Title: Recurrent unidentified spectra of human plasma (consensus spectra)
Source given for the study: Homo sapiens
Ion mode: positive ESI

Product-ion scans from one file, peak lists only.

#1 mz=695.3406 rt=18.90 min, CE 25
mz,intensity
86.097,14
101.071,21
120.081,63
166.053,100
173.129,75
201.124,99
272.161,31
276.101,17
277.086,36
294.112,20

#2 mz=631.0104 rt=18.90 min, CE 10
mz,intensity
143.115,1
171.111,3
300.153,1
574.307,1
574.643,1
574.977,1
625.007,1
625.340,1
631.010,100

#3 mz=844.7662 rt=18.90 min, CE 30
mz,intensity
72.081,44
156.077,22
169.134,16
270.122,30
287.151,33
315.146,21
426.177,19
569.232,100
570.234,23
765.352,18

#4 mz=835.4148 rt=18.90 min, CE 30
mz,intensity
70.065,56
86.097,33
120.081,52
166.053,28
166.087,26
173.129,100
201.124,91
233.129,48
261.123,29
267.134,28

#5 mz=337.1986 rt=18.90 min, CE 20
mz,intensity
80.947,1
232.928,1
250.938,1
251.125,1
266.190,1
273.843,1
273.932,1
273.996,1
313.890,1
337.198,100

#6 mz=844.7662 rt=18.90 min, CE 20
mz,intensity
72.081,19
287.151,19
315.145,33
383.180,22
569.231,100
570.234,26
641.351,19
765.352,71
766.354,26
839.096,21

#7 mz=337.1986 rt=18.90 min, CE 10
mz,intensity
232.928,1
273.996,1
278.893,1
296.862,1
296.948,2
313.205,1
313.889,1
314.909,1
314.928,1
337.198,100

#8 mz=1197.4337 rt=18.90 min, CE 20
mz,intensity
657.345,97
658.347,30
1194.034,6
1194.228,9
1194.236,9
1194.433,23
1194.629,9
1194.638,7
1194.829,17
1197.435,100

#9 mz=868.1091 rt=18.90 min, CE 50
mz,intensity
70.065,100
72.080,25
84.044,10
86.096,24
171.113,11
175.119,13
181.097,17
199.107,8
255.145,13
272.172,11

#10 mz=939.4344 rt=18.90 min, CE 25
mz,intensity
70.066,27
166.053,7
169.097,7
173.129,61
201.124,100
202.127,8
233.129,25
261.124,15
272.161,23
332.161,12

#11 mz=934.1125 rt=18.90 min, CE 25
mz,intensity
70.065,20
166.054,25
173.129,61
201.124,100
233.129,20
261.124,14
272.161,27
277.086,11
294.112,11
332.161,11

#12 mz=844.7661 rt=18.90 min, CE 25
mz,intensity
72.081,33
156.077,14
270.121,21
287.151,31
315.146,30
386.183,16
426.177,14
569.232,100
570.234,24
765.352,37

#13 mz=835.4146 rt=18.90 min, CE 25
mz,intensity
70.065,25
86.097,19
120.081,33
166.053,30
166.087,25
173.129,71
201.124,100
233.129,24
267.134,31
272.161,28

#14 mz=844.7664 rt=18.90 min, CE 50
mz,intensity
70.066,100
72.081,76
84.045,31
84.081,62
86.097,35
110.072,78
129.103,41
130.066,42
156.077,68
270.124,44

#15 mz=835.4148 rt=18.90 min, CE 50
mz,intensity
70.066,100
84.045,26
84.081,16
86.097,46
101.071,19
110.072,23
120.081,42
136.076,31
173.129,58
233.129,34

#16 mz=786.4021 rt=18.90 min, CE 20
mz,intensity
70.062,3
263.137,19
527.739,7
528.241,4
577.274,25
577.775,16
578.277,5
757.896,5
758.145,4
786.402,100

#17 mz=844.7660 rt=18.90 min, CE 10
mz,intensity
569.231,77
570.234,19
690.885,9
765.352,49
766.355,19
836.389,12
838.762,12
839.096,20
839.430,14
844.766,100

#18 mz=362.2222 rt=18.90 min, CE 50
mz,intensity
58.041,16
73.029,100
87.044,14
89.060,99
133.086,12
159.117,34
174.900,12
192.911,23
223.944,9
285.944,11

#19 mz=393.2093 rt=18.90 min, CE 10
mz,intensity
328.996,5
347.007,12
347.900,8
351.964,21
352.013,4
352.060,3
352.967,3
370.023,9
370.918,6
393.209,100

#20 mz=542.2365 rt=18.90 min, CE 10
mz,intensity
103.075,1
184.073,9
542.236,100

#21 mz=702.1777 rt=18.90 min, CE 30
mz,intensity
86.096,14
120.080,30
129.102,17
136.075,20
187.071,13
221.128,100
222.132,12
232.140,38
249.123,12
347.167,11

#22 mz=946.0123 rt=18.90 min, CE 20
mz,intensity
80.944,3
147.109,4
246.178,3
360.221,4
473.305,2
558.239,2
671.322,1
745.455,2
872.958,1
946.011,100

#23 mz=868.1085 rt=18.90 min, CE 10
mz,intensity
86.096,4
272.171,100
273.175,9
371.194,2
371.240,73
372.243,12
527.329,6
597.844,1
598.347,1
868.107,1

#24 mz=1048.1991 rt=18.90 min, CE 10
mz,intensity
178.226,3
1048.199,100

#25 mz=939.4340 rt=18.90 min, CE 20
mz,intensity
173.129,41
201.124,100
202.127,9
272.161,46
849.049,18
849.383,27
849.718,21
850.052,10
873.062,9
939.432,10

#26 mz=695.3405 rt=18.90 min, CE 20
mz,intensity
101.071,13
120.081,39
166.053,100
173.129,56
201.124,89
202.127,9
272.161,45
276.101,11
277.086,25
294.112,24

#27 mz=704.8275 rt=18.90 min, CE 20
mz,intensity
70.066,5
86.097,5
173.129,76
174.132,6
201.124,100
202.127,9
227.139,5
272.161,41
273.164,5
637.289,6

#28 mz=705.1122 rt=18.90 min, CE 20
mz,intensity
221.126,3
651.587,5
651.838,7
652.088,5
652.339,3
682.017,2
700.860,3
701.109,3
701.359,3
705.111,100

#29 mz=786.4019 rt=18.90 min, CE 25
mz,intensity
70.062,37
110.068,17
263.137,100
264.140,14
527.739,32
528.241,19
577.274,53
577.775,36
757.895,13
786.401,66

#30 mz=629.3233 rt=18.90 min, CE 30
mz,intensity
70.063,100
86.094,37
110.069,23
127.084,8
155.079,18
213.085,11
263.137,48
488.229,14
488.563,14
539.587,9

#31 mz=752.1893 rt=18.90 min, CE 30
mz,intensity
70.065,94
72.080,21
86.096,6
110.071,72
116.070,4
213.087,4
263.139,100
264.142,14
310.139,9
421.700,6

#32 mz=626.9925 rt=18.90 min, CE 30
mz,intensity
70.065,100
72.080,16
86.096,11
101.071,72
110.071,53
129.066,28
155.081,9
213.087,10
263.139,71
264.142,11

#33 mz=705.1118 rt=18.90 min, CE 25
mz,intensity
86.093,16
120.078,19
129.099,43
166.083,15
187.105,15
352.160,16
651.587,25
651.838,38
652.088,29
705.111,100

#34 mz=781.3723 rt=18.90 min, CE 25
mz,intensity
70.066,8
72.081,100
86.097,9
117.103,45
194.081,8
200.140,8
211.108,34
228.135,78
229.139,7
261.124,7

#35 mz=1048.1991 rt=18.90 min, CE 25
mz,intensity
70.065,26
110.071,83
263.139,100
264.142,19
382.188,20
400.198,42
419.204,22
861.119,27
915.471,20
961.827,23

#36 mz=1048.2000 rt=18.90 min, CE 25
mz,intensity
70.061,14
110.067,60
235.115,13
263.136,100
264.139,15
382.185,25
400.195,47
419.201,20
861.116,13
1048.200,51

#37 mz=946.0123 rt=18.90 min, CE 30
mz,intensity
86.092,61
129.098,37
143.114,70
147.109,46
171.109,100
259.089,78
300.152,51
360.221,54
388.133,37
558.238,37

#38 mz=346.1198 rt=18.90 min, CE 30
mz,intensity
89.060,2
90.063,1
133.086,1
134.089,1
286.061,1
287.070,2
328.109,4
346.120,100

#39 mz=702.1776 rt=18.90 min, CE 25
mz,intensity
117.065,9
120.080,13
136.075,12
145.060,10
187.071,9
221.128,100
222.132,12
232.140,21
249.123,18
347.167,10

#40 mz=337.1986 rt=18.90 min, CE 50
mz,intensity
56.964,74
80.947,33
84.959,100
102.969,30
120.980,20
134.095,21
138.994,21
176.938,24
266.190,20
337.198,29

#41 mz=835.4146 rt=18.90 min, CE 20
mz,intensity
120.081,22
166.053,32
166.087,21
173.129,53
201.124,100
233.129,12
267.134,29
272.161,50
277.086,15
294.112,14

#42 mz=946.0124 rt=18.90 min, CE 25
mz,intensity
143.114,15
147.109,31
171.109,30
246.177,17
259.089,23
300.152,19
360.221,44
473.305,17
558.238,24
946.011,100

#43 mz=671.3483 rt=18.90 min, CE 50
mz,intensity
70.062,100
80.945,12
84.041,26
84.078,26
86.093,91
87.052,12
129.099,38
175.116,18
255.143,30
272.170,14

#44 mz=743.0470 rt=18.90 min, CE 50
mz,intensity
56.049,11
60.044,12
70.065,100
84.081,26
86.096,18
104.053,10
105.066,19
115.086,17
129.102,23
216.098,34

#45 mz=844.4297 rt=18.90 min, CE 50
mz,intensity
70.065,100
72.080,21
84.044,10
86.096,21
171.113,10
173.128,7
175.118,12
181.097,13
255.145,13
272.171,10

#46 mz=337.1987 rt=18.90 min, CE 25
mz,intensity
80.947,2
84.958,1
229.942,1
232.928,2
250.939,1
251.125,2
266.190,1
273.843,1
313.890,1
337.198,100

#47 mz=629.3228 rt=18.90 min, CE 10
mz,intensity
488.229,4
509.618,9
509.953,7
510.286,4
539.587,39
539.921,36
540.255,16
540.589,6
560.976,4
629.323,100

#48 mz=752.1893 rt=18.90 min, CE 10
mz,intensity
577.275,2
752.190,100

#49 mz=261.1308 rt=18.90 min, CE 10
mz,intensity
237.908,2
255.919,1
261.131,100

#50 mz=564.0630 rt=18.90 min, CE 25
mz,intensity
70.065,42
84.045,12
86.097,12
101.071,12
136.076,31
141.102,14
173.129,100
201.123,58
233.129,21
272.160,13

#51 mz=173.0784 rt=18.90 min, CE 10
mz,intensity
130.966,3
131.930,1
132.003,1
148.977,13
149.940,3
149.979,1
150.014,5
166.988,1
173.078,100

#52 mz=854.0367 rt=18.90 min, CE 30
mz,intensity
70.065,79
72.080,21
86.096,5
110.071,100
186.123,15
225.098,5
263.139,98
264.142,14
351.177,5
421.701,6

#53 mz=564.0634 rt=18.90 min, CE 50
mz,intensity
70.065,100
84.045,48
86.097,40
101.071,21
110.072,14
120.081,23
136.076,54
173.129,65
201.124,20
233.128,20

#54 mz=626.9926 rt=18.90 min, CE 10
mz,intensity
70.065,12
101.071,41
129.066,39
155.081,4
200.103,9
488.230,6
577.274,4
605.818,2
617.484,2
626.993,100

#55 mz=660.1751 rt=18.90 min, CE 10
mz,intensity
618.296,7
618.543,8
618.796,11
657.174,13
657.340,32
657.505,36
657.672,28
657.835,21
658.008,12
660.175,100

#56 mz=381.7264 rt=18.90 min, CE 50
mz,intensity
89.060,100
133.086,26
159.117,15
163.028,14
189.043,18
192.911,14
207.054,15
229.075,16
233.070,39
277.096,19

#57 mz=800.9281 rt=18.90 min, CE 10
mz,intensity
77.030,2
327.187,3
516.652,3
527.983,2
644.008,2
703.456,3
791.591,3
795.752,3
798.935,3
800.927,100

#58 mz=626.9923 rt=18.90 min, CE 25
mz,intensity
70.065,75
72.080,10
86.096,9
101.071,100
110.071,24
129.066,49
155.081,11
213.087,7
263.139,87
264.143,12

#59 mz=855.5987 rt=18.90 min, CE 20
mz,intensity
132.102,11
239.114,30
247.129,15
352.198,14
837.298,15
837.443,11
853.309,15
853.451,15
853.598,20
855.598,100

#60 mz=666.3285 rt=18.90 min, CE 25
mz,intensity
86.097,100
88.039,8
136.076,37
156.029,12
173.056,22
173.128,13
191.066,67
201.124,13
229.118,13
239.114,9
